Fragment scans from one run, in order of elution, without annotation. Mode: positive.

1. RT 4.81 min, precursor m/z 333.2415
163.9082 0.06 | 176.8342 0.05 | 188.9172 0.14 | 195.1397 0.09 | 218.8694 0.08 |
287.1463 0.06 | 290.1606 0.10 | 331.2679 0.06 | 333.2394 1.00

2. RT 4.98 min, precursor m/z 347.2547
101.9644 0.36 | 114.9379 0.53 | 120.9482 0.58 | 162.0515 0.45 | 167.1754 0.49 |
187.0228 0.64 | 199.0246 0.56 | 210.9167 0.84 | 221.1297 0.87 | 281.8852 0.62 |
287.1560 0.33 | 302.0141 1.00 | 307.2057 0.45 | 327.2392 0.38 | 345.2249 0.31 |
345.2892 0.49

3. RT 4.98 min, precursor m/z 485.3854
95.0845 0.62 | 108.8886 0.56 | 149.1343 0.51 | 165.1139 0.48 | 179.1730 0.48 |
199.1551 0.46 | 245.2450 0.49 | 248.8577 0.48 | 279.2656 0.51 | 307.2709 0.52 |
319.2614 1.00 | 329.2399 0.53 | 345.1528 0.52 | 365.2741 0.55 | 432.3454 0.67 |
447.3466 0.92 | 465.3289 0.83 | 483.3117 0.67

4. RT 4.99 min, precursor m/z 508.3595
197.0956 0.31 | 200.0654 0.31 | 213.1078 0.31 | 225.1601 0.31 | 227.1272 0.68 |
238.1914 0.39 | 238.8888 0.44 | 253.1086 0.42 | 281.2509 0.36 | 326.0952 0.46 |
339.2454 0.78 | 447.2693 0.32 | 454.3493 0.45 | 489.3547 0.36 | 494.3373 0.34 |
504.2218 0.36 | 505.3557 1.00 | 506.3608 0.69

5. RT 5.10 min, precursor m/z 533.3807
143.0873 0.07 | 223.1053 0.08 | 249.2291 0.09 | 278.2144 0.08 | 291.2400 0.08 |
311.2311 0.07 | 312.2578 0.11 | 339.2360 0.07 | 345.0837 0.08 | 347.9106 0.07 |
389.3407 0.10 | 391.2997 0.09 | 407.2799 0.08 | 515.5762 0.08 | 519.4017 0.10 |
531.2773 0.10 | 531.3646 1.00 | 533.3842 0.58

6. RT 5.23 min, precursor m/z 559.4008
109.1004 0.22 | 151.1167 0.10 | 199.1684 0.08 | 220.2151 0.08 | 245.2271 0.13 |
263.2353 0.20 | 281.2504 0.09 | 318.2831 0.10 | 326.1012 0.09 | 339.2545 0.20 |
361.2451 0.10 | 477.2638 0.10 | 543.3954 0.11 | 556.3766 0.08 | 557.3128 0.16 |
557.3822 0.57 | 557.5018 0.08 | 559.4011 1.00

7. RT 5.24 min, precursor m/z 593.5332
123.1145 0.08 | 179.1806 0.13 | 183.1061 0.09 | 232.1935 0.07 | 245.2371 0.09 |
261.1855 0.06 | 311.2229 0.08 | 323.2362 0.12 | 325.1451 0.08 | 335.1459 0.13 |
341.2124 0.08 | 354.1671 0.09 | 433.2997 0.08 | 575.5199 0.21 | 576.5257 0.23 |
591.3640 0.07 | 591.4333 0.12 | 593.5345 1.00

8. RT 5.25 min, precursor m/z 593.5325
113.0789 0.06 | 116.9706 0.06 | 121.1012 0.05 | 125.9903 0.06 | 127.1127 0.07 |
133.1014 0.06 | 279.2361 0.09 | 331.3044 0.07 | 454.1851 0.06 | 510.7000 0.05 |
556.4319 0.06 | 561.3680 0.05 | 575.4839 0.07 | 575.5313 0.13 | 575.8590 0.07 |
576.5219 0.19 | 591.3374 0.07 | 593.5345 1.00

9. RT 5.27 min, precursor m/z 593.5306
106.9642 0.10 | 149.1290 0.17 | 150.1303 0.12 | 171.1029 0.14 | 264.2434 0.10 |
296.2864 0.10 | 309.1282 0.15 | 337.1759 0.10 | 401.3437 0.18 | 478.3289 0.10 |
504.1214 0.12 | 529.6624 0.10 | 557.3176 0.19 | 557.4817 0.10 | 569.3432 0.10 |
575.5286 0.34 | 591.4167 0.12 | 593.5283 1.00

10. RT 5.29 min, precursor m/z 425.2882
97.8571 0.05 | 125.0965 0.09 | 149.1324 0.04 | 151.1057 0.07 | 170.9944 0.04 |
214.1464 0.05 | 215.1174 0.06 | 235.2035 0.05 | 259.8559 0.05 | 275.2086 0.05 |
294.2482 0.04 | 301.2353 0.05 | 359.2973 0.04 | 361.8206 0.06 | 387.3227 0.15 |
411.3171 0.06 | 423.3379 0.06 | 425.2906 1.00

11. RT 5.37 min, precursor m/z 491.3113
151.1448 0.10 | 189.1643 0.10 | 211.0872 0.10 | 211.1346 0.10 | 247.2071 0.11 |
268.1367 0.10 | 273.2664 0.10 | 303.2379 0.12 | 327.2307 0.10 | 329.2542 0.12 |
347.2384 0.14 | 391.3589 0.21 | 457.3718 0.17 | 459.3786 0.13 | 470.3669 0.11 |
474.3744 0.10 | 475.3802 0.19 | 489.3543 1.00

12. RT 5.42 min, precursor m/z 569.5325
172.9914 0.03 | 243.2116 0.03 | 281.2995 0.04 | 283.2861 0.05 | 300.3067 0.04 |
310.3096 0.04 | 311.3092 0.03 | 525.3087 0.05 | 527.3140 0.03 | 532.4488 0.02 |
535.3008 0.03 | 536.3345 0.04 | 551.5134 0.06 | 567.2895 0.02 | 567.3249 0.03 |
567.3660 0.03 | 567.4048 0.05 | 569.5344 1.00

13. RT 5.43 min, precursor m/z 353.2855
75.0250 0.08 | 97.0571 0.08 | 117.0702 0.10 | 125.0800 0.09 | 131.0871 0.14 |
147.0839 0.09 | 150.9999 0.09 | 158.9948 0.12 | 163.1141 0.12 | 197.0592 0.12 |
234.1207 0.08 | 241.2048 0.09 | 267.2559 0.10 | 268.9962 0.08 | 313.2998 0.16 |
331.3013 1.00 | 332.3144 0.16 | 337.3138 0.09

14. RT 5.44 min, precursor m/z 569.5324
127.1127 0.03 | 184.8952 0.03 | 283.2864 0.04 | 309.1691 0.03 | 310.3148 0.05 |
328.3473 0.03 | 407.3126 0.04 | 503.6837 0.03 | 515.3033 0.07 | 531.4374 0.03 |
532.4342 0.05 | 535.3352 0.10 | 553.4399 0.03 | 566.4193 0.04 | 566.5736 0.04 |
567.3560 0.05 | 567.4052 0.11 | 569.5331 1.00

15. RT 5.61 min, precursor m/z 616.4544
153.1282 0.13 | 227.9256 0.16 | 248.9200 0.14 | 277.1506 0.13 | 291.9420 0.13 |
309.3374 0.13 | 331.9619 0.19 | 335.2228 0.16 | 337.2366 0.42 | 425.3735 0.16 |
477.9838 0.20 | 540.0090 0.16 | 570.9552 0.12 | 581.2104 0.13 | 599.4633 0.15 |
613.4458 0.38 | 614.4622 0.17 | 616.4636 1.00

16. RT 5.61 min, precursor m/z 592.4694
123.1158 0.21 | 163.1471 0.30 | 279.2319 0.29 | 295.2231 0.16 | 310.3188 0.18 |
403.3535 0.19 | 420.1690 0.19 | 421.3641 0.22 | 449.3610 0.29 | 511.4493 0.18 |
557.4590 0.33 | 559.4736 0.30 | 574.4463 0.18 | 575.4658 0.31 | 589.4454 1.00 |
589.5441 0.35 | 590.4568 0.75 | 592.4651 0.22

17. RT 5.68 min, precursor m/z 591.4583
167.1456 0.15 | 191.1439 0.15 | 279.2348 0.47 | 339.2564 0.26 | 340.2571 0.14 |
391.3612 0.25 | 392.3650 0.15 | 403.3500 0.14 | 405.3791 0.19 | 435.3481 0.15 |
557.4562 0.29 | 559.4667 0.42 | 575.4659 0.53 | 576.4694 0.17 | 577.4803 0.43 |
588.5507 0.25 | 589.4451 0.33 | 591.4611 1.00

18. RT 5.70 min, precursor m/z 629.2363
118.9936 0.07 | 225.0518 0.10 | 325.2103 0.08 | 331.1052 1.00 | 332.1066 0.22 |
333.1092 0.09 | 343.1051 0.29 | 355.0663 0.08 | 371.1027 0.08 | 393.1969 0.08 |
447.1255 0.11 | 449.3872 0.07 | 460.2476 0.10 | 465.3993 0.08 | 488.3771 0.07 |
515.3228 0.09 | 627.4698 0.13 | 629.2372 0.47

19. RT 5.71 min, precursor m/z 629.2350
167.0638 0.15 | 223.0638 0.53 | 281.0443 0.11 | 299.0646 0.16 | 331.1062 0.68 |
343.1027 0.14 | 355.0681 1.00 | 357.0659 0.18 | 359.0504 0.12 | 371.1039 0.37 |
372.1017 0.21 | 373.1096 0.13 | 429.0958 0.15 | 431.0865 0.14 | 445.1200 0.19 |
519.1732 0.11 | 627.3910 0.12 | 629.2425 0.51

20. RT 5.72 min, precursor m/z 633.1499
224.0643 0.04 | 281.0534 0.06 | 287.0044 0.04 | 297.0780 0.04 | 298.0823 0.03 |
299.0926 0.04 | 301.0602 0.06 | 331.0996 0.04 | 333.2238 0.03 | 355.0693 0.04 |
359.0752 0.03 | 371.1177 0.05 | 372.0993 0.08 | 373.1008 0.09 | 597.4392 0.04 |
630.2269 0.06 | 631.4581 0.03 | 633.1495 1.00

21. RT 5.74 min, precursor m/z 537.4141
91.0542 0.03 | 115.0371 0.04 | 164.1714 0.03 | 197.1919 0.03 | 242.1820 0.04 |
261.1430 0.05 | 281.0525 0.03 | 282.2886 0.04 | 283.2663 0.03 | 307.1123 0.03 |
339.2501 0.32 | 340.2524 0.06 | 391.3187 0.03 | 497.2902 0.03 | 498.2982 0.03 |
500.2127 0.03 | 535.3961 0.05 | 537.4116 1.00

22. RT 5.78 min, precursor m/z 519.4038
83.0832 0.06 | 195.1750 0.06 | 238.1506 0.06 | 239.1139 0.09 | 239.1637 1.00 |
240.1605 0.07 | 241.1623 0.06 | 258.1823 0.07 | 303.2327 0.27 | 304.2340 0.07 |
377.2690 0.11 | 378.2630 0.06 | 391.3879 0.06 | 487.4211 0.06 | 503.4226 0.09 |
505.4287 0.09 | 517.3785 0.14 | 519.4031 0.68

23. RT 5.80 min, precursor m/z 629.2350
185.9952 0.06 | 232.1287 0.06 | 283.1087 0.08 | 324.1009 0.07 | 331.1043 1.00 |
332.1072 0.22 | 343.1006 0.23 | 344.1075 0.08 | 351.2513 0.08 | 355.0637 0.08 |
361.0283 0.06 | 389.2210 0.06 | 392.3137 0.06 | 587.4739 0.08 | 595.2799 0.06 |
610.4456 0.06 | 627.2961 0.12 | 629.2319 0.56

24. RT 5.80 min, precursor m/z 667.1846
331.0991 0.13 | 343.1499 0.15 | 353.1361 0.12 | 389.9736 0.14 | 572.1545 0.12 |
620.4130 0.14 | 629.2143 0.12 | 629.2543 0.14 | 630.2457 0.22 | 631.1639 1.00 |
632.1575 0.44 | 633.1688 0.35 | 641.2423 0.19 | 649.1658 0.19 | 663.1555 0.22 |
664.4589 0.18 | 665.5262 0.14 | 667.1760 0.20

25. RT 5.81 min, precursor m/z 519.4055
181.1631 0.07 | 235.2167 0.08 | 239.1630 0.61 | 253.2569 0.08 | 257.1727 0.06 |
273.1795 0.07 | 282.8911 0.08 | 303.2335 0.18 | 304.2361 0.07 | 363.2954 0.08 |
375.0122 0.06 | 391.3683 0.08 | 485.3913 0.08 | 503.4215 0.31 | 504.4059 0.06 |
505.4196 0.25 | 517.3886 0.31 | 519.4014 1.00

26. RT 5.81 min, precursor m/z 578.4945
121.1006 0.38 | 133.1014 0.39 | 135.1208 0.34 | 139.1112 0.31 | 261.1449 0.83 |
277.2180 1.00 | 279.2310 0.75 | 390.3435 0.42 | 435.3491 0.61 | 521.4309 0.33 |
523.4332 0.30 | 539.4504 0.35 | 543.4747 0.35 | 557.4547 0.83 | 558.4537 0.38 |
559.4783 0.63 | 560.4816 0.44 | 576.4484 0.39

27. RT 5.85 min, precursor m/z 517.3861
123.1134 0.08 | 135.1162 0.11 | 186.9504 0.07 | 195.1001 0.21 | 209.0022 0.07 |
221.1980 0.09 | 245.2342 0.12 | 279.2336 0.13 | 281.2471 0.19 | 293.2167 0.10 |
361.3084 0.08 | 377.2610 0.20 | 391.2915 0.08 | 453.3416 0.08 | 460.4456 0.09 |
515.3268 0.07 | 515.3630 0.13 | 517.3887 1.00

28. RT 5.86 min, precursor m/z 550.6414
97.1042 0.69 | 107.9672 0.72 | 109.1014 0.62 | 133.1004 0.54 | 207.1847 0.54 |
221.1555 0.51 | 235.2121 0.60 | 251.2023 0.53 | 280.2538 0.56 | 297.2216 0.58 |
311.1402 0.67 | 375.2792 0.51 | 399.3590 0.67 | 417.3629 0.56 | 515.4446 0.88 |
531.4406 1.00 | 547.3812 0.72 | 547.4341 0.64

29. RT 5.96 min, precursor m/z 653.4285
196.1826 0.05 | 197.0801 0.05 | 287.1001 0.05 | 314.8578 0.05 | 371.1795 0.12 |
372.1748 0.05 | 373.1951 0.06 | 374.1935 0.09 | 375.1830 0.14 | 391.2009 1.00 |
392.1994 0.12 | 393.1955 0.05 | 461.7288 0.06 | 512.2551 0.06 | 619.4448 0.14 |
621.4347 0.05 | 635.5488 0.06 | 653.4313 0.33

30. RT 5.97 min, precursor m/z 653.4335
144.9342 0.10 | 155.0385 0.12 | 211.1172 0.12 | 281.2500 0.13 | 349.2742 0.12 |
355.1660 0.11 | 373.1877 0.54 | 375.1819 0.22 | 389.1896 0.20 | 391.1979 1.00 |
392.2021 0.25 | 393.1925 0.54 | 501.3986 0.12 | 609.3977 0.11 | 617.4099 0.11 |
619.4312 0.19 | 619.4775 0.11 | 653.4261 0.81

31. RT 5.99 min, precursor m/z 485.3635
136.9952 0.05 | 190.0629 0.06 | 208.2156 0.07 | 236.2030 0.05 | 243.9437 0.09 |
282.9780 0.08 | 283.1057 0.09 | 309.0125 0.04 | 311.0489 0.08 | 311.1960 0.07 |
342.0824 0.08 | 425.0617 0.07 | 437.3653 0.06 | 439.3743 0.06 | 482.3622 0.08 |
482.5704 0.05 | 483.3193 0.05 | 485.3580 1.00

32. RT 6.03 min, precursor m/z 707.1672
169.0593 0.02 | 225.0503 0.04 | 280.0941 0.03 | 283.0454 0.03 | 285.0117 0.02 |
299.0628 0.03 | 351.7641 0.02 | 356.0821 0.02 | 357.0662 0.06 | 373.1050 0.04 |
374.1137 0.04 | 431.0979 0.06 | 446.1152 0.03 | 447.1339 0.03 | 592.9666 0.02 |
619.4916 0.02 | 705.6013 0.03 | 707.1645 1.00

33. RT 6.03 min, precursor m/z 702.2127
223.0634 0.66 | 285.0122 0.42 | 297.0844 0.25 | 298.0826 0.24 | 299.0669 0.31 |
355.0737 1.00 | 356.0710 0.31 | 359.0277 0.26 | 361.0258 0.26 | 371.1036 0.93 |
372.1100 0.35 | 373.0961 0.24 | 429.0980 0.35 | 430.0887 0.24 | 445.1194 0.46 |
446.1226 0.24 | 447.1211 0.32 | 663.4442 0.25

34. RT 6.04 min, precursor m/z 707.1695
147.0656 0.02 | 190.9073 0.03 | 314.8929 0.02 | 355.0717 0.06 | 356.0713 0.04 |
357.0801 0.02 | 358.0659 0.04 | 359.0276 0.03 | 371.1046 0.03 | 373.1002 0.09 |
418.7043 0.02 | 429.0888 0.03 | 430.0892 0.03 | 431.0899 0.06 | 432.0853 0.02 |
447.1221 0.06 | 505.8754 0.02 | 707.1671 1.00

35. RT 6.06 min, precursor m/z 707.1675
124.0870 0.02 | 223.0674 0.03 | 262.9883 0.02 | 298.0822 0.02 | 355.0651 0.08 |
355.3900 0.02 | 357.0731 0.07 | 372.8985 0.02 | 373.0991 0.07 | 374.1005 0.04 |
431.0883 0.02 | 446.1239 0.03 | 447.1252 0.04 | 544.0380 0.02 | 608.3774 0.02 |
622.5336 0.03 | 704.5745 0.02 | 707.1709 1.00

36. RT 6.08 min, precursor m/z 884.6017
184.0713 0.11 | 260.8704 0.12 | 282.2794 0.10 | 299.0637 0.08 | 308.7731 0.09 |
322.8055 0.09 | 334.8527 0.10 | 399.1932 0.09 | 416.2043 0.09 | 472.6824 0.10 |
529.3018 0.09 | 559.5242 0.11 | 570.1384 0.09 | 602.4744 0.10 | 671.0219 0.10 |
699.7206 0.09 | 760.4632 0.09 | 884.6036 1.00

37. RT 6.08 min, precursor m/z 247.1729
80.9468 0.22 | 124.0851 1.00 | 125.0894 0.12 | 148.0850 0.07 | 161.9442 0.04 |
189.1125 0.07 | 194.8703 0.06 | 226.1921 0.09 | 228.8584 0.04 | 247.1718 0.22

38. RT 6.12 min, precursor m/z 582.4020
172.1025 0.08 | 182.8753 0.08 | 190.9036 0.15 | 206.1669 0.07 | 263.2433 0.12 |
299.1430 0.32 | 300.1400 0.10 | 350.2916 0.07 | 461.3875 0.08 | 537.5326 0.08 |
543.4846 0.11 | 545.4686 0.10 | 546.4908 0.10 | 561.4862 0.12 | 562.4967 0.10 |
579.4592 0.66 | 580.4736 0.44 | 582.4047 1.00

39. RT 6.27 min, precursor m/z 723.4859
383.1411 0.03 | 438.2046 0.03 | 495.2684 0.06 | 551.3353 0.07 | 603.4423 0.04 |
607.3863 0.09 | 608.3983 0.03 | 611.6635 0.04 | 663.4485 0.17 | 663.5433 0.03 |
664.4536 0.12 | 672.4207 0.03 | 685.4393 1.00 | 686.4402 0.35 | 687.3006 0.03 |
687.4413 0.10 | 689.3477 0.03 | 721.1152 0.03

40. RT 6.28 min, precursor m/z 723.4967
200.9539 0.02 | 383.1420 0.02 | 439.1978 0.02 | 444.8271 0.02 | 495.2659 0.08 |
495.3043 0.04 | 496.2503 0.02 | 551.3254 0.05 | 576.6987 0.02 | 581.4576 0.03 |
607.3906 0.08 | 618.3226 0.02 | 663.4565 0.15 | 664.4661 0.05 | 685.4374 1.00 |
686.4380 0.33 | 687.4443 0.03 | 703.4372 0.02

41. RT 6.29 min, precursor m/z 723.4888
317.9031 0.02 | 389.9596 0.02 | 439.2024 0.02 | 440.2047 0.03 | 495.2681 0.03 |
551.3258 0.04 | 552.3353 0.04 | 603.4318 0.02 | 607.3884 0.05 | 608.3910 0.03 |
663.4573 0.18 | 664.4531 0.06 | 664.6516 0.02 | 685.4321 1.00 | 686.2026 0.02 |
686.4363 0.49 | 687.4427 0.08 | 703.4429 0.04

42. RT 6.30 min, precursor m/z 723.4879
107.9658 0.01 | 222.9815 0.01 | 495.2662 0.07 | 497.3952 0.01 | 543.0809 0.01 |
551.3259 0.05 | 552.3287 0.03 | 607.4001 0.05 | 608.3880 0.03 | 658.3440 0.01 |
663.4516 0.12 | 664.4573 0.08 | 685.2938 0.01 | 685.4358 1.00 | 686.3686 0.02 |
686.4385 0.27 | 687.4302 0.05 | 703.4462 0.01

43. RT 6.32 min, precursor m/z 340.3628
83.0854 0.04 | 97.0932 0.05 | 111.0199 0.09 | 142.1156 0.06 | 149.1289 0.07 |
163.1503 0.08 | 197.0436 0.03 | 199.1479 0.08 | 244.1495 0.04 | 250.9127 0.03 |
265.1488 0.06 | 266.1031 0.04 | 282.8057 0.05 | 284.8144 0.04 | 309.0599 0.03 |
326.9460 0.08 | 338.3428 0.09 | 340.3609 1.00

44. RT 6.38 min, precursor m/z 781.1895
124.0866 0.06 | 225.0432 0.06 | 299.0673 0.06 | 355.0758 0.10 | 357.0675 0.13 |
359.0381 0.10 | 360.0354 0.09 | 371.1064 0.11 | 372.1021 0.10 | 373.1114 0.12 |
430.0839 0.07 | 445.1148 0.06 | 618.5074 0.06 | 689.6191 0.07 | 725.2810 0.06 |
777.9980 0.07 | 778.3304 0.06 | 781.1902 1.00

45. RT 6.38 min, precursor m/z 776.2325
184.8957 0.33 | 207.0329 0.56 | 223.0656 0.34 | 239.0975 0.58 | 281.0551 0.62 |
285.0088 0.41 | 297.0901 0.33 | 299.0630 0.58 | 300.0624 0.37 | 355.0700 0.97 |
356.0764 0.52 | 357.0647 0.52 | 358.0641 0.37 | 371.0986 0.60 | 373.1013 0.58 |
445.1202 1.00 | 447.1196 0.34 | 503.1261 0.34

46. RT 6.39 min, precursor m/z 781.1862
82.9437 0.03 | 224.0591 0.03 | 225.0451 0.04 | 281.0566 0.04 | 282.0575 0.04 |
341.0157 0.04 | 356.0702 0.09 | 357.0657 0.06 | 362.0328 0.03 | 371.1085 0.08 |
372.1019 0.05 | 373.0998 0.09 | 411.1720 0.03 | 447.1191 0.07 | 507.0968 0.04 |
642.6533 0.03 | 779.5723 0.03 | 781.1895 1.00

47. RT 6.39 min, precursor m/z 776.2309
223.0623 0.31 | 281.0528 0.41 | 285.0130 0.20 | 297.0813 0.23 | 299.0596 0.22 |
341.0163 0.19 | 355.0756 1.00 | 356.0724 0.21 | 357.0668 0.24 | 359.0326 0.24 |
362.0266 0.18 | 371.0995 0.73 | 372.1008 0.33 | 373.0988 0.26 | 429.0984 0.56 |
430.0922 0.15 | 445.1067 0.15 | 446.1198 0.22

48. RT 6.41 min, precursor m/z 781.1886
227.0364 0.03 | 283.0437 0.03 | 298.0915 0.03 | 299.0670 0.04 | 300.0621 0.04 |
355.0721 0.04 | 357.0766 0.03 | 361.0321 0.03 | 362.0172 0.04 | 371.0972 0.09 |
372.1091 0.04 | 373.0970 0.08 | 431.0817 0.03 | 445.1208 0.07 | 446.1286 0.04 |
503.1072 0.05 | 778.2509 0.03 | 781.1855 1.00

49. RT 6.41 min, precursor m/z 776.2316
223.0623 0.53 | 281.0497 0.24 | 285.0111 0.39 | 297.0796 0.24 | 298.0867 0.12 |
299.0648 0.18 | 355.0717 1.00 | 356.0724 0.20 | 371.1010 0.50 | 372.0990 0.16 |
429.0835 0.16 | 430.0847 0.16 | 430.1171 0.13 | 431.0844 0.23 | 445.1193 0.42 |
446.1144 0.21 | 503.1065 0.19 | 776.2305 0.13

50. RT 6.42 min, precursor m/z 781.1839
185.0119 0.06 | 208.0351 0.08 | 284.8984 0.07 | 300.0607 0.07 | 355.0774 0.12 |
356.0728 0.07 | 357.0745 0.21 | 371.1012 0.11 | 372.1049 0.06 | 402.7286 0.07 |
429.0869 0.07 | 445.1206 0.10 | 446.1269 0.08 | 504.1006 0.08 | 505.1048 0.07 |
615.4512 0.07 | 667.6291 0.06 | 781.1883 1.00

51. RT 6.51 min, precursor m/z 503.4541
185.8893 0.10 | 190.9030 0.07 | 196.0282 0.08 | 206.8967 0.08 | 210.8690 0.08 |
212.9279 0.11 | 226.9480 0.10 | 256.8248 0.07 | 270.1750 0.09 | 283.2647 0.07 |
289.1046 0.08 | 323.1169 0.08 | 339.2274 0.11 | 344.9438 0.09 | 443.2497 0.10 |
501.3708 0.12 | 501.4121 0.10 | 503.4564 1.00

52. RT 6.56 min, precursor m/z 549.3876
90.9751 0.23 | 132.9903 0.24 | 170.9631 0.23 | 253.1092 0.21 | 299.3044 0.24 |
361.3463 0.21 | 376.1914 0.28 | 389.7326 0.23 | 410.8542 0.27 | 465.9615 0.30 |
508.9890 0.33 | 523.2035 0.21 | 524.9918 0.23 | 533.4556 0.20 | 546.4984 0.23 |
547.4240 0.35 | 547.4869 0.33 | 549.3862 1.00

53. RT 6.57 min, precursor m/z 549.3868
82.9436 0.24 | 90.9764 0.22 | 107.9671 0.23 | 149.1329 0.19 | 213.9878 0.21 |
215.1791 0.23 | 222.8666 0.28 | 259.0678 0.19 | 294.9289 0.33 | 298.3430 0.22 |
319.0004 0.21 | 383.0773 0.22 | 455.8964 0.20 | 496.2042 0.20 | 504.8942 0.26 |
511.4070 0.22 | 528.2309 0.19 | 549.3821 1.00

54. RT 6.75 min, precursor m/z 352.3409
77.0408 0.17 | 80.9461 0.36 | 93.0181 0.10 | 113.0776 0.12 | 119.0876 0.23 |
145.1073 0.21 | 165.1285 0.11 | 171.1558 0.11 | 189.1711 0.24 | 204.1944 0.12 |
231.2131 0.14 | 245.2253 0.15 | 273.2690 0.13 | 291.1451 0.11 | 327.7112 0.12 |
329.3257 1.00 | 330.3303 0.58 | 352.3380 0.50

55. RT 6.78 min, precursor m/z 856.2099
132.0416 0.11 | 269.9832 0.09 | 271.1288 0.09 | 281.0554 0.10 | 299.0928 0.12 |
300.0655 0.10 | 355.0775 0.10 | 356.0687 0.15 | 357.0654 0.19 | 360.0331 0.14 |
372.1045 0.20 | 374.0872 0.10 | 431.0785 0.09 | 447.1139 0.11 | 505.3095 0.13 |
654.9468 0.10 | 791.3569 0.09 | 856.2037 1.00

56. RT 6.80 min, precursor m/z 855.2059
198.8654 0.10 | 241.0721 0.10 | 299.0648 0.14 | 301.0646 0.08 | 321.8385 0.09 |
355.0710 0.35 | 356.0736 0.12 | 359.0312 0.11 | 371.0986 0.33 | 372.1094 0.13 |
373.0960 0.12 | 374.1174 0.09 | 430.0978 0.09 | 431.0923 0.14 | 445.1198 0.08 |
446.1093 0.10 | 447.1183 0.10 | 855.2020 1.00

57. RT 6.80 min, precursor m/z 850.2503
157.0005 0.13 | 198.8622 0.19 | 223.0686 0.13 | 278.8052 0.10 | 281.0543 0.11 |
285.0076 0.13 | 299.0661 0.14 | 341.0201 0.28 | 355.0685 1.00 | 356.0697 0.31 |
357.0665 0.10 | 358.0736 0.11 | 360.0378 0.13 | 371.1047 0.99 | 372.1070 0.41 |
429.0826 0.33 | 430.0860 0.13 | 445.1149 0.17

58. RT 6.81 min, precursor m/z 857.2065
170.0278 0.04 | 174.1632 0.06 | 198.8639 0.04 | 253.0454 0.04 | 283.0529 0.04 |
356.0680 0.04 | 371.1024 0.09 | 382.8941 0.05 | 431.0854 0.06 | 471.0855 0.05 |
521.7098 0.04 | 600.9630 0.04 | 601.0676 0.05 | 633.3358 0.04 | 634.6785 0.05 |
855.1072 0.05 | 855.2103 1.00 | 857.2050 0.51

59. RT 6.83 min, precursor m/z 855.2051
208.8927 0.07 | 285.0193 0.13 | 343.0107 0.08 | 356.0638 0.08 | 357.0690 0.10 |
359.0300 0.14 | 363.0182 0.08 | 371.1023 0.22 | 373.1040 0.15 | 446.1246 0.13 |
503.1027 0.11 | 556.7056 0.07 | 621.3553 0.11 | 643.7416 0.07 | 684.8690 0.10 |
808.9868 0.08 | 841.3880 0.07 | 855.2045 1.00

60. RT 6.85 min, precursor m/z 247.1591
80.9462 0.19 | 107.9638 0.04 | 124.0867 1.00 | 125.0927 0.10 | 142.0764 0.02 |
144.8651 0.02 | 145.9637 0.03 | 148.1121 0.04 | 165.1147 0.10 | 181.9750 0.03 |
189.1175 0.03 | 206.1409 0.09 | 222.8646 0.02 | 234.8681 0.03

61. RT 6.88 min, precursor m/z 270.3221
214.1146 1.00

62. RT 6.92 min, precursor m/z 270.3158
119.0583 0.83 | 186.2189 1.00 | 211.2021 0.71 | 254.2556 0.69

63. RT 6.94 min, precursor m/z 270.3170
125.0876 0.06 | 254.2541 0.14 | 270.3206 1.00

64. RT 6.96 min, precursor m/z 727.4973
166.0851 0.08 | 178.0145 0.09 | 213.0346 0.11 | 223.8826 0.09 | 250.0066 0.12 |
300.9719 0.11 | 311.1465 0.09 | 382.2994 0.12 | 407.7812 0.09 | 426.8742 0.09 |
599.4365 0.10 | 619.4222 0.09 | 685.4414 1.00 | 686.4403 0.25 | 687.4343 0.17 |
724.4050 0.09 | 725.5289 0.09 | 727.5067 0.67

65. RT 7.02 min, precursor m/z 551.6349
107.9602 0.10 | 113.1065 0.10 | 135.0055 0.06 | 142.9428 0.12 | 177.0657 0.11 |
180.8542 0.11 | 199.0134 0.07 | 205.0852 0.06 | 216.9229 0.07 | 232.9909 0.07 |
276.8700 0.09 | 305.9045 0.09 | 319.2084 0.08 | 357.8538 0.07 | 360.9635 0.07 |
434.9117 0.07 | 512.9790 0.09 | 551.6354 1.00

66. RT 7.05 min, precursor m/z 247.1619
80.9463 0.16 | 90.9714 0.06 | 117.9578 0.04 | 124.0538 0.04 | 124.0865 1.00 |
125.0826 0.12 | 148.0864 0.12 | 187.9970 0.05 | 189.1130 0.04 | 219.8828 0.03

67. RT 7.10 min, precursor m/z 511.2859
80.9452 0.08 | 90.9746 0.15 | 125.0216 0.09 | 142.9377 1.00 | 190.9090 0.12 |
244.8416 0.10 | 254.1450 0.09 | 282.2790 0.36 | 299.3105 0.16 | 318.7926 0.09 |
343.2995 0.09 | 369.0589 0.09 | 486.7943 0.09 | 508.3395 0.14 | 509.2384 0.09 |
509.4617 0.16 | 509.4973 0.46 | 511.2872 0.15

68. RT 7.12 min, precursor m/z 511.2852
90.9773 0.12 | 142.9396 1.00 | 206.9016 0.09 | 221.9621 0.08 | 223.8949 0.11 |
253.2619 0.07 | 256.2650 0.07 | 256.8265 0.10 | 261.1469 0.08 | 276.9381 0.10 |
282.2814 0.20 | 287.1391 0.09 | 309.3387 0.08 | 318.7845 0.09 | 427.7969 0.09 |
489.8012 0.13 | 509.5108 0.14 | 511.2850 0.15

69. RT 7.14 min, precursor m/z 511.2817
82.9475 0.05 | 142.9392 1.00 | 197.0993 0.05 | 216.9239 0.14 | 265.9819 0.06 |
272.2789 0.06 | 282.1419 0.06 | 282.3086 0.06 | 305.9458 0.06 | 316.9761 0.06 |
368.9818 0.05 | 393.2351 0.05 | 453.9625 0.05 | 467.8034 0.05 | 508.0745 0.06 |
509.2819 0.07 | 509.4652 0.05 | 511.2773 0.14

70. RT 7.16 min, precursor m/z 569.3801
117.9647 0.11 | 164.8975 0.11 | 164.9208 1.00 | 166.9282 0.10 | 200.9061 0.10 |
202.8927 0.11 | 222.1481 0.16 | 223.1003 0.12 | 226.9547 0.15 | 309.3330 0.12 |
352.7965 0.10 | 370.8126 0.09 | 387.8293 0.09 | 402.8178 0.11 | 447.0135 0.11 |
524.4584 0.11 | 566.5024 0.12 | 569.3761 0.29

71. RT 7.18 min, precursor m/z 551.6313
142.9397 0.88 | 148.9769 0.09 | 187.9927 0.08 | 208.8895 0.09 | 216.9277 0.09 |
240.8816 0.07 | 252.1411 0.07 | 257.9613 0.09 | 282.8173 0.09 | 298.3513 0.26 |
385.1789 0.09 | 429.0092 0.07 | 491.2894 0.11 | 511.2810 0.13 | 512.1910 0.08 |
547.2862 0.08 | 548.5668 0.09 | 551.6281 1.00

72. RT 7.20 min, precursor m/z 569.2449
80.9467 0.07 | 124.0415 0.08 | 142.9365 0.14 | 158.9676 0.09 | 164.9211 1.00 |
165.0485 0.08 | 166.9172 0.09 | 200.9004 0.10 | 222.9801 0.08 | 226.9487 0.08 |
263.9228 0.07 | 276.8935 0.08 | 281.2820 0.07 | 318.9412 0.07 | 330.7391 0.07 |
352.8052 0.08 | 482.2374 0.08 | 536.3849 0.08

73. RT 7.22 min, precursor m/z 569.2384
82.9470 0.11 | 140.9073 0.11 | 142.9391 0.22 | 164.9200 1.00 | 165.9244 0.21 |
166.9205 0.16 | 200.9012 0.62 | 252.8775 0.12 | 274.8779 0.11 | 281.8532 0.12 |
290.9378 0.11 | 291.0981 0.12 | 336.9963 0.11 | 340.1015 0.12 | 392.9078 0.11 |
453.2263 0.13 | 458.2740 0.11 | 566.5648 0.12

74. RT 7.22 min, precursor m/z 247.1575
80.9506 0.05 | 83.0592 0.05 | 124.0306 0.02 | 124.0877 1.00 | 125.0921 0.06 |
165.1141 0.14 | 189.0994 0.04 | 189.1207 0.03 | 206.1470 0.03 | 219.8687 0.03 |
230.1433 0.04

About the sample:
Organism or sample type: Homo sapiens
MS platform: maXis
Preparation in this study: Blood plasma untargeted LC-MS/MS on a maXis qTOF, positive mode.
Method: LC-MS/MS positive mode maXis
Time: 300 min after dosing
Material: blood plasma
Treatment: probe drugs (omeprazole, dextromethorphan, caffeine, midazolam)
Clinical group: after antibiotics
Study: INN - Drug Metabolism Blood
Accession: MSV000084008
